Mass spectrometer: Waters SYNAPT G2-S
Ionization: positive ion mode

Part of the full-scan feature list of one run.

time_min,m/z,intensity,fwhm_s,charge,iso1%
20.61,780.135,7.1e2,12,-,-
20.66,835.224,2.2e3,179,-,-
20.74,688.194,9.8e2,10,-,-
21.14,133.061,6.0e2,14,-,-
21.18,780.144,6.7e2,7,-,-
21.21,312.149,6.3e2,32,-,-
21.23,423.191,8.4e2,33,1,39
21.26,613.174,8.0e2,14,-,-
21.36,762.204,1.4e3,26,-,-
21.40,780.137,8.2e2,67,-,-
21.48,538.156,6.3e2,48,-,-
21.53,516.533,8.3e2,13,-,-
21.56,707.117,7.0e2,26,-,-
21.60,423.191,8.2e2,47,1,29
21.66,230.244,7.5e2,73,-,-
21.68,779.141,9.7e2,9,-,-
21.80,139.912,6.2e2,36,-,-
21.80,836.209,5.5e2,12,-,-
21.88,706.119,8.7e2,49,-,-
21.97,799.232,1.8e3,66,-,-
21.98,707.117,7.5e2,81,-,-
22.02,530.519,6.0e2,27,-,-
22.04,763.204,5.5e2,17,-,-
22.12,802.232,7.4e2,13,1,46
22.24,613.172,9.3e2,27,1,33
22.54,681.566,5.7e2,51,-,-
22.60,706.115,5.8e2,11,-,-
22.64,666.574,7.2e2,59,-,-
22.64,802.231,5.7e2,10,-,-
22.79,388.388,1.2e3,10,-,-
22.87,538.150,5.9e2,13,1,41
22.94,707.121,6.3e2,9,-,-
22.94,516.536,5.7e2,8,-,-
23.02,348.320,5.6e2,10,-,-
23.28,386.118,5.6e2,12,-,-
23.44,570.587,7.3e2,37,1,44
23.44,707.114,6.4e2,16,-,-
23.61,389.390,5.9e2,51,-,-
23.68,401.209,6.0e2,14,1,29
23.69,350.105,9.3e2,23,-,-
23.69,253.043,6.1e2,29,-,-
23.69,530.519,5.7e2,39,-,-
23.71,665.574,9.9e2,6,-,-
23.71,359.117,7.1e2,20,-,-
23.73,836.222,1.2e3,40,1,29
23.75,226.103,8.0e2,32,-,-
23.81,666.579,5.8e2,8,-,-
23.83,538.153,7.3e2,34,-,-
23.83,352.120,5.5e2,21,-,-
23.88,265.111,1.0e3,23,-,-
23.90,139.912,6.3e2,28,-,-
23.92,402.402,7.3e2,46,-,-
23.92,802.229,7.1e2,14,1,47
23.98,613.165,6.2e2,11,-,-
24.03,762.205,1.2e3,54,-,-
24.25,392.239,7.4e2,45,1,38
24.30,312.149,5.5e2,20,-,-
24.60,781.139,8.0e2,20,-,-
24.64,762.203,1.3e3,12,-,-
24.77,836.213,7.1e2,7,-,-
